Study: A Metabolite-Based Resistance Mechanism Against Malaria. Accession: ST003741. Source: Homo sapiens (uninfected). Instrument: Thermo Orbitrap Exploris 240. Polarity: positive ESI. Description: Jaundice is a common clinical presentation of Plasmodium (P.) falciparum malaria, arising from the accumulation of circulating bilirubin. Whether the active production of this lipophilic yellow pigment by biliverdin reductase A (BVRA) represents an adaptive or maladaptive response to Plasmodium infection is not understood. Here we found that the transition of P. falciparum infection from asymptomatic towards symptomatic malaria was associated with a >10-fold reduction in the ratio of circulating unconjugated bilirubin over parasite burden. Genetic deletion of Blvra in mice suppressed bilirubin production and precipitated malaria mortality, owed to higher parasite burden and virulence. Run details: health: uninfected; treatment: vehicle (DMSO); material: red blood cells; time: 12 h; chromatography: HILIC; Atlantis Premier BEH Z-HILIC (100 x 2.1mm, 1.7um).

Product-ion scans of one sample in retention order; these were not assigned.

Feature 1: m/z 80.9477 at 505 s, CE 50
53.3168 ... 9
54.3061 ... 8
58.3412 ... 9
80.9477 ... 100

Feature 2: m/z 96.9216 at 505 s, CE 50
41.3074 ... 86
45.6385 ... 82
58.2006 ... 86
69.8562 ... 86
95.1599 ... 100

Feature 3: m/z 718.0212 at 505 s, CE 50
82.1709 ... 90
120.9470 ... 96
228.4198 ... 100
425.3207 ... 93
433.8241 ... 97

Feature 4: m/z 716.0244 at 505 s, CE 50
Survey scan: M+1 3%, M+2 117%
81.8518 ... 87
94.2770 ... 100
108.3031 ... 96

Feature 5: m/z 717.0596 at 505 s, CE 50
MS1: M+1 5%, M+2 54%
87.4377 ... 75
97.9125 ... 69
108.3851 ... 78
203.6876 ... 88
223.6375 ... 100
396.6564 ... 86

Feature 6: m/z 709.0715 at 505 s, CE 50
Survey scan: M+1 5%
127.0479 ... 100
188.5775 ... 90
321.6191 ... 89
460.6272 ... 87
492.2394 ... 89
558.2768 ... 89

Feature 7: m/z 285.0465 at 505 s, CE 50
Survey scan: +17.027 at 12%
50.4156 ... 89
55.1852 ... 100
93.9615 ... 100
150.6169 ... 100

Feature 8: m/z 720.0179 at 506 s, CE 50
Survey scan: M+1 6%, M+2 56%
85.0788 ... 96
86.3057 ... 87
93.2675 ... 83
109.9558 ... 100
324.6953 ... 92

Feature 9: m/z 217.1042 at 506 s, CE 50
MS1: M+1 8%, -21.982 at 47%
71.1514 ... 22
77.5883 ... 24
80.9478 ... 92
108.0254 ... 24
135.4712 ... 28
170.7766 ... 22
195.3369 ... 25
201.3245 ... 24
217.1047 ... 100

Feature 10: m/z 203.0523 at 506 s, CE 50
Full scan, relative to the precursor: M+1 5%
49.2602 ... 96
54.7196 ... 93
71.4835 ... 100
148.5795 ... 97
166.7659 ... 99

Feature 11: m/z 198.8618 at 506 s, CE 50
55.9421 ... 8
74.0964 ... 17
80.9478 ... 100
82.9449 ... 42
111.8552 ... 8
163.9245 ... 8

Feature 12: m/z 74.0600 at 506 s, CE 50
46.0651 ... 100
74.0600 ... 8

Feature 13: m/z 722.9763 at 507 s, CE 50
161.0616 ... 84
194.2347 ... 88
659.3395 ... 100
690.3836 ... 85

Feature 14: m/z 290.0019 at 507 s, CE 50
82.0872 ... 95
101.2762 ... 92
111.8552 ... 88
113.2181 ... 100
190.3426 ... 82
258.3854 ... 88

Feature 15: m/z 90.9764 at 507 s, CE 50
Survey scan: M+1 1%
43.8420 ... 48
51.7771 ... 48
67.0942 ... 51
85.1914 ... 50
90.9764 ... 100

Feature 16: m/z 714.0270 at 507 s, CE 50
124.0914 ... 87
264.7526 ... 91
323.7897 ... 100
439.0565 ... 95
673.6477 ... 97

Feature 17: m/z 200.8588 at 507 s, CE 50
50.1802 ... 15
53.5059 ... 12
56.5662 ... 11
76.1369 ... 12
80.9479 ... 41
82.0286 ... 13
82.9447 ... 100
114.3730 ... 11

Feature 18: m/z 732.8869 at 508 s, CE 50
80.9477 ... 100
180.9936 ... 23
358.0281 ... 25
482.5887 ... 26

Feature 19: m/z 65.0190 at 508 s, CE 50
49.3722 ... 100

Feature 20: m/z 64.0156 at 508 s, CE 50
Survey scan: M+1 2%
41.0724 ... 10
62.3526 ... 11
64.0158 ... 100

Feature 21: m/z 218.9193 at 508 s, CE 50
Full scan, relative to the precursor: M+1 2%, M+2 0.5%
80.9478 ... 3
82.9448 ... 100
90.9765 ... 20

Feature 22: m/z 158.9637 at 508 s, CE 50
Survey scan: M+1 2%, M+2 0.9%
90.9765 ... 100

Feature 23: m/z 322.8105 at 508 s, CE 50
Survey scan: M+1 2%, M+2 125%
77.6770 ... 6
80.9478 ... 100
131.3207 ... 5
233.6066 ... 5
252.1753 ... 5

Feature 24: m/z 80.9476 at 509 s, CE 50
80.9477 ... 100

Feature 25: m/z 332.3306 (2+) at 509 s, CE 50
71.2042 ... 3
76.7443 ... 2
80.9477 ... 48
90.9769 ... 5
91.0541 ... 100
92.0576 ... 7
92.0641 ... 3
93.4100 ... 3
112.2866 ... 2
156.3169 ... 3
228.8467 ... 3
240.2678 ... 30
241.2720 ... 6
332.3311 ... 67

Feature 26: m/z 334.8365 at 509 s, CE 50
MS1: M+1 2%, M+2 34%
80.9478 ... 100
82.9449 ... 43
90.9764 ... 12
96.8743 ... 9
180.1101 ... 8
226.2754 ... 9

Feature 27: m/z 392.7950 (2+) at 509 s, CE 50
82.9447 ... 100
90.9769 ... 24
134.3052 ... 19
166.8175 ... 18
255.6755 ... 20
265.3192 ... 22
471.9778 ... 24
534.0507 ... 24
784.2928 ... 27

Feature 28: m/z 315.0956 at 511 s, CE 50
82.0067 ... 92
93.2439 ... 77
113.0557 ... 87
160.9512 ... 90
228.4183 ... 100

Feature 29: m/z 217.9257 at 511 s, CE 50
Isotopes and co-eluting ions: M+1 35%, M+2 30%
80.9477 ... 100
82.9445 ... 14
86.7977 ... 10
91.9802 ... 14
214.7450 ... 11

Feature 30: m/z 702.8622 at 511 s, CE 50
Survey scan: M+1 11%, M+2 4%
90.9765 ... 100
158.9640 ... 45
226.9513 ... 88
272.9273 ... 2
359.3651 ... 2
